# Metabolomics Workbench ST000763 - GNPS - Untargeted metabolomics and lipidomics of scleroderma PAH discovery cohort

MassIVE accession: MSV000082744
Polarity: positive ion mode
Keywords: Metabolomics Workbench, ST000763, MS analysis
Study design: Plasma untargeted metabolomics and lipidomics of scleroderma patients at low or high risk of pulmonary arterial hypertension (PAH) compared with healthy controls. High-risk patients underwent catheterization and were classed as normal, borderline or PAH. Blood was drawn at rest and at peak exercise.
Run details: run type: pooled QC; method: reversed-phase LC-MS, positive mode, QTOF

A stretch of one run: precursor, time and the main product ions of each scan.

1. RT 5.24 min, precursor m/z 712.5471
m/z	rel_int
701.555	1.00
712.537	0.40
184.073	0.29
664.466	0.24
540.474	0.18
702.560	0.06

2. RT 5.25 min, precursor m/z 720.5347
m/z	rel_int
720.533	1.00
690.989	0.06
518.488	0.06
500.482	0.06
184.073	0.05
680.434	0.02
718.235	0.01
461.794	0.01
691.495	0.01
654.409	0.01
313.143	0.01
262.256	0.01
579.517	0.01
346.007	0.01

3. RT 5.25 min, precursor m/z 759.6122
m/z	rel_int
701.559	1.00
184.073	0.24
759.609	0.21

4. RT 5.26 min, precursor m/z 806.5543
m/z	rel_int
806.556	1.00
661.467	0.48
184.073	0.21
724.549	0.06
748.546	0.04
760.551	0.03
706.471	0.03
660.464	0.02
550.349	0.02

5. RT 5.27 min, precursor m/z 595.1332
m/z	rel_int
281.049	1.00
297.082	0.69
355.074	0.67
223.062	0.20
299.061	0.17
371.100	0.11
207.033	0.09
458.017	0.06
371.118	0.06
266.999	0.06
265.021	0.05
500.114	0.04
565.386	0.03

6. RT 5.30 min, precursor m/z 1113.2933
m/z	rel_int
1113.300	1.00
723.542	0.53
724.543	0.17
664.470	0.15
1082.278	0.08
1082.324	0.06
723.502	0.06
1051.476	0.06
699.534	0.05
802.526	0.05
739.508	0.04
665.454	0.04
726.523	0.04
1083.425	0.04
540.475	0.03
725.568	0.03
1092.675	0.03
1052.784	0.03

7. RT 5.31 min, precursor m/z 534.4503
m/z	rel_int
534.452	1.00
106.087	0.21
165.091	0.13
88.113	0.04
429.370	0.02
88.077	0.01
517.233	0.01
439.133	0.01

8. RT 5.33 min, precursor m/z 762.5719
m/z	rel_int
704.520	1.00
762.573	0.43
184.073	0.16
723.541	0.04
724.543	0.03

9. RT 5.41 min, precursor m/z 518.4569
m/z	rel_int
518.454	1.00
88.114	0.25
431.354	0.10
419.349	0.02
431.337	0.02
100.113	0.02
501.320	0.01
167.068	0.01

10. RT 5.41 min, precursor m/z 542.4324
m/z	rel_int
542.434	1.00
114.067	0.23
507.335	0.22
525.345	0.15
225.002	0.12
501.359	0.07
475.428	0.06
253.041	0.06
235.022	0.04
206.996	0.03
524.356	0.03
495.285	0.02
483.452	0.02
196.969	0.02
525.421	0.02
423.359	0.02
196.991	0.01

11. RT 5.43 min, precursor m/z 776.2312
m/z	rel_int
371.103	1.00
776.232	0.79
355.072	0.72
445.122	0.61
429.091	0.59
503.110	0.44
281.053	0.44
741.196	0.42
341.020	0.36
297.085	0.20
223.066	0.19
519.142	0.16
267.001	0.16
415.039	0.09
389.114	0.09
207.034	0.06
221.086	0.04
147.066	0.04

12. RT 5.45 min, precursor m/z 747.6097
m/z	rel_int
689.558	1.00
747.601	0.62
184.074	0.38

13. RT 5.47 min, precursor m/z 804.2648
m/z	rel_int
804.261	1.00
184.073	0.25
371.097	0.01
414.265	0.01
413.265	0.01

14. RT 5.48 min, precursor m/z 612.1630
m/z	rel_int
612.162	1.00
355.069	0.74
281.051	0.57
297.082	0.32
595.136	0.30
223.063	0.21
371.100	0.14
207.032	0.12
266.999	0.08
373.083	0.06
299.065	0.06
400.981	0.02

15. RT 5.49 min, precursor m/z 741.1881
m/z	rel_int
682.477	1.00
558.487	0.49
730.545	0.47
693.450	0.11
184.072	0.11
281.054	0.09
503.103	0.08
429.084	0.06
741.197	0.06
731.531	0.04
728.555	0.04
712.542	0.03
506.502	0.03
341.010	0.03

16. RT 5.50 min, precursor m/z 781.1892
m/z	rel_int
781.197	1.00
184.073	0.23
746.193	0.04
185.077	0.03
373.099	0.03
374.103	0.03
357.066	0.03
358.068	0.03
448.118	0.02
432.086	0.02
372.101	0.02
506.110	0.02
359.066	0.02
447.118	0.01
356.074	0.01
343.017	0.01
375.101	0.01
431.092	0.01

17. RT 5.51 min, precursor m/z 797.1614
m/z	rel_int
797.156	1.00
738.456	0.09
752.520	0.08
614.487	0.07
612.041	0.06
624.051	0.05
535.953	0.04
776.529	0.03
754.501	0.03
752.539	0.03
753.490	0.03
738.477	0.03
184.074	0.03
736.540	0.03
624.028	0.03
767.040	0.03
712.557	0.02
737.551	0.02

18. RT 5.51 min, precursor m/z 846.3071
m/z	rel_int
846.305	1.00
88.112	0.28
787.466	0.23
824.473	0.20
788.597	0.19
752.520	0.14
502.325	0.13
184.074	0.11
731.537	0.10
730.560	0.09
829.559	0.07
788.526	0.07
786.512	0.05
135.063	0.03
88.080	0.02
663.513	0.02

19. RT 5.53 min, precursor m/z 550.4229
m/z	rel_int
550.424	1.00
378.411	0.20
396.421	0.14
451.376	0.08
532.429	0.05
532.405	0.04
476.395	0.03
409.324	0.02
507.374	0.02
515.476	0.02
391.319	0.02
284.124	0.01
373.326	0.01
165.087	0.01
142.023	0.01
279.199	0.01
247.172	0.01
383.292	0.01

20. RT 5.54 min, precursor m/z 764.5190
m/z	rel_int
764.526	1.00
752.522	0.14
705.442	0.06
581.452	0.05
184.072	0.05
730.536	0.04
579.533	0.03
593.460	0.02
623.495	0.02
753.530	0.02
717.443	0.02
693.449	0.02
747.556	0.02
729.543	0.02
617.169	0.02
617.191	0.01
731.544	0.01
146.982	0.01

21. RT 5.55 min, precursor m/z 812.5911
m/z	rel_int
754.537	1.00
184.073	0.13
627.524	0.07
752.515	0.05
794.602	0.04

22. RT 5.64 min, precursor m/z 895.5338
m/z	rel_int
895.527	1.00
778.534	0.11
780.548	0.08
808.574	0.06
635.502	0.04
283.021	0.04
878.606	0.04
719.461	0.03
184.075	0.03
835.476	0.03
837.590	0.03
860.615	0.02
779.535	0.02
835.543	0.02
836.614	0.02
504.446	0.02
712.632	0.02
756.556	0.02

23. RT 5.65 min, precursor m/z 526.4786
m/z	rel_int
526.474	1.00
100.114	0.18
491.439	0.12
337.282	0.11
327.214	0.08
385.273	0.08
491.394	0.08
491.417	0.08
477.435	0.08
341.179	0.07
509.460	0.07
509.400	0.07
133.085	0.07
229.174	0.06
89.062	0.04
337.262	0.04
327.198	0.04
102.128	0.04

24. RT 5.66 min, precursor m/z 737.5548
m/z	rel_int
737.552	1.00
678.481	0.20
554.488	0.13
184.075	0.02
735.196	0.01
514.491	0.01

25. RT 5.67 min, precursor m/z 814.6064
m/z	rel_int
756.551	1.00
814.602	0.22
184.073	0.12

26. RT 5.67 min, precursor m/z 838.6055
m/z	rel_int
780.554	1.00
838.605	0.29
184.073	0.11

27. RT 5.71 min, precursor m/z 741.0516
m/z	rel_int
725.552	1.00
703.572	0.46
184.073	0.31
666.486	0.26
741.046	0.17
542.487	0.09
726.551	0.08
682.458	0.06
719.447	0.05
595.474	0.05
704.560	0.04

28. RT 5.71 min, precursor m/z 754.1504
m/z	rel_int
184.073	1.00
726.553	0.53
704.587	0.44
727.567	0.32
725.553	0.30
703.578	0.26
705.589	0.15
666.484	0.14
668.481	0.13
620.478	0.11
667.490	0.11
667.467	0.09
185.076	0.07
705.564	0.06
544.495	0.06
725.520	0.04
725.616	0.03
736.566	0.03

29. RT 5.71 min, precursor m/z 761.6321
m/z	rel_int
703.575	1.00
184.073	0.24

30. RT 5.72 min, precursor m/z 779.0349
m/z	rel_int
719.458	1.00
595.476	0.82
720.462	0.73
596.479	0.46
184.073	0.43
573.494	0.28
779.046	0.25
758.568	0.22
756.544	0.21
146.983	0.21
756.571	0.16
725.575	0.16
726.550	0.12
357.051	0.11
777.022	0.10
757.561	0.10
726.564	0.09
574.482	0.07
